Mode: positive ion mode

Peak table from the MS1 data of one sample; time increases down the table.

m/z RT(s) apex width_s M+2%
100.016 878 3.8e1 36 -
614.492 878 1.1e2 18 -
440.430 878 7.5e1 4 -
485.399 878 5.8e1 8 -
604.583 878 5.7e1 7 -
449.397 878 4.2e1 9 -
379.305 878 4.2e1 7 -
149.961 878 4.1e1 12 -
646.625 878 4.1e1 9 -
504.458 879 1.1e2 9 -
524.523 879 6.9e1 4 -
534.497 879 6.6e1 6 -
423.356 879 5.6e1 6 -
638.310 879 5.1e1 7 -
454.432 879 1.3e2 5 -
484.395 879 1.0e2 13 -
141.990 880 6.7e1 7 -
448.397 880 5.4e1 8 -
507.480 880 5.4e1 10 -
618.590 880 5.3e1 5 -
438.403 880 1.2e2 14 -
526.444 880 1.1e2 4 -
550.528 880 8.8e1 6 -
512.419 880 7.1e1 11 -
608.603 880 5.6e1 9 -
642.571 880 4.5e1 5 -
615.485 880 4.0e1 7 -
637.308 881 1.2e2 6 -
496.482 881 8.1e1 4 -
467.446 881 7.7e1 12 -
436.394 881 6.4e1 23 -
540.549 881 5.4e1 5 -
582.593 881 5.4e1 9 -
557.473 881 4.7e1 3 -
284.919 881 4.6e1 4 -
421.361 881 4.3e1 5 -
489.418 881 4.3e1 5 -
437.388 881 4.1e1 4 -
616.461 881 3.9e1 5 -
256.270 881 1.1e2 11 -
528.435 881 1.0e2 9 -
562.534 881 7.8e1 11 -
481.455 881 7.4e1 7 -
514.444 881 5.1e1 3 -
572.520 881 4.9e1 6 -
593.580 881 4.6e1 3 -
630.594 881 4.5e1 14 -
484.492 881 3.8e1 9 -
522.508 882 8.2e1 5 -
502.440 882 8.0e1 24 -
426.411 882 7.4e1 22 -
517.459 882 5.0e1 7 -
463.405 882 4.4e1 7 -
440.361 882 7.5e1 3 -
434.377 882 4.5e1 5 -
380.341 882 4.2e1 8 -
646.633 882 4.1e1 3 -
440.430 883 1.0e2 17 -
548.523 883 7.2e1 7 -
602.555 883 5.5e1 3 -
241.890 883 4.6e1 5 -
516.458 883 8.5e1 9 -
498.400 883 6.0e1 6 -
521.496 883 5.7e1 8 -
284.914 883 5.5e1 4 -
428.423 883 5.4e1 6 -
421.354 883 4.9e1 9 -
543.460 883 4.4e1 6 -
587.526 883 3.9e1 5 -
245.886 883 3.8e1 4 -
566.562 884 8.7e1 11 -
465.426 884 7.8e1 3 -
576.546 884 7.3e1 10 -
453.426 884 6.9e1 16 -
380.336 884 5.1e1 6 -
241.895 884 4.2e1 9 -
510.498 884 8.7e1 17 -
509.489 884 5.6e1 10 -
596.609 884 5.0e1 8 -
513.428 884 4.4e1 3 -
553.557 884 4.3e1 6 -
490.445 885 1.2e2 21 -
223.995 885 1.0e2 33 -
410.358 885 8.5e1 3 -
442.447 885 6.2e1 3 -
474.411 885 6.1e1 20 -
604.573 885 5.8e1 6 -
424.382 885 9.4e1 7 -
481.462 885 8.7e1 10 -
505.459 885 7.4e1 18 -
540.551 885 5.6e1 8 -
616.477 885 4.3e1 4 -
475.405 885 4.2e1 7 -
271.289 885 4.1e1 6 -
660.642 885 3.9e1 9 -
552.553 886 7.6e1 5 -
451.413 886 6.2e1 6 -
535.498 886 5.8e1 6 -
525.521 886 3.9e1 11 -
409.358 886 3.9e1 5 -
561.522 886 3.9e1 4 -
496.488 886 9.0e1 7 -
462.413 886 7.6e1 8 -
531.474 886 4.5e1 3 -
574.524 887 6.9e1 12 -
588.545 887 6.9e1 11 -
448.391 887 5.6e1 7 -
591.570 887 4.2e1 7 -
630.605 887 3.8e1 5 -
538.534 887 8.5e1 3 -
488.418 887 7.2e1 6 -
540.455 887 7.1e1 7 -
514.440 887 6.1e1 2 -
425.388 887 4.7e1 19 -
644.606 887 4.4e1 14 -
515.438 887 4.3e1 11 -
434.372 887 4.1e1 4 -
540.447 888 7.2e1 6 -
610.618 888 6.0e1 4 -
500.431 888 4.6e1 6 -
442.441 888 7.0e1 4 -
451.401 888 5.9e1 4 -
646.625 888 5.1e1 6 -
465.427 889 8.9e1 3 -
527.440 889 5.6e1 13 -
563.537 889 5.6e1 5 -
380.340 889 5.0e1 11 -
441.429 889 4.0e1 6 -
554.463 889 3.8e1 3 -
589.550 889 3.8e1 4 -
702.542 889 8.0e1 13 -
574.536 889 7.9e1 6 -
545.489 889 4.3e1 4 -
510.504 890 9.8e1 8 -
560.515 890 7.5e1 7 -
554.568 890 5.6e1 5 -
498.505 890 5.1e1 3 -
489.426 890 4.7e1 8 -
460.391 890 4.4e1 6 -
567.570 890 4.0e1 5 -
524.517 890 8.9e1 10 -
477.428 890 7.3e1 27 -
533.482 890 5.8e1 3 -
271.293 890 4.9e1 10 -
467.444 891 9.3e1 19 -
498.409 891 7.7e1 6 -
436.395 891 6.6e1 9 -
426.413 891 6.2e1 7 -
582.593 891 6.1e1 5 -
536.513 891 1.2e2 6 -
578.568 891 1.0e2 4 -
424.385 891 9.1e1 12 -
620.611 891 6.8e1 17 -
636.639 891 6.4e1 4 -
425.377 891 5.2e1 5 -
593.585 891 4.4e1 9 -
449.395 891 3.8e1 3 -
572.477 892 1.0e2 6 -
594.598 892 8.7e1 13 -
465.427 892 8.3e1 6 -
586.513 892 8.2e1 5 -
746.567 892 6.4e1 21 -
531.474 892 5.3e1 3 -
463.406 892 5.3e1 4 -
491.442 892 7.8e1 23 -
448.391 892 6.9e1 5 -
551.530 892 6.2e1 7 -
245.887 892 4.4e1 5 -
409.363 892 4.4e1 7 -
454.438 893 1.7e2 10 -
562.530 893 9.6e1 13 -
594.590 893 7.7e1 5 -
484.494 893 7.2e1 5 -
537.515 893 6.4e1 10 -
434.369 893 4.8e1 4 -
607.595 893 4.5e1 3 -
559.509 893 4.0e1 8 -
592.576 893 9.2e1 7 -
634.623 893 8.2e1 19 -
591.562 893 4.6e1 4 -
495.474 894 9.8e1 16 -
554.560 894 7.4e1 9 -
366.325 894 7.2e1 31 -
474.409 894 5.6e1 3 -
650.647 894 5.1e1 5 -
617.584 894 5.0e1 9 -
502.439 895 9.1e1 7 -
453.421 895 8.6e1 15 -
497.488 895 6.8e1 6 -
526.539 895 5.1e1 16 -
595.594 895 4.3e1 10 -
241.889 895 4.2e1 5 -
606.592 895 9.0e1 22 -
335.283 895 6.7e1 14 -
541.464 895 5.9e1 7 -
661.631 895 4.6e1 6 -
585.488 895 4.2e1 5 -
613.536 895 4.1e1 5 -
526.443 896 1.2e2 7 -
462.406 896 7.2e1 7 -
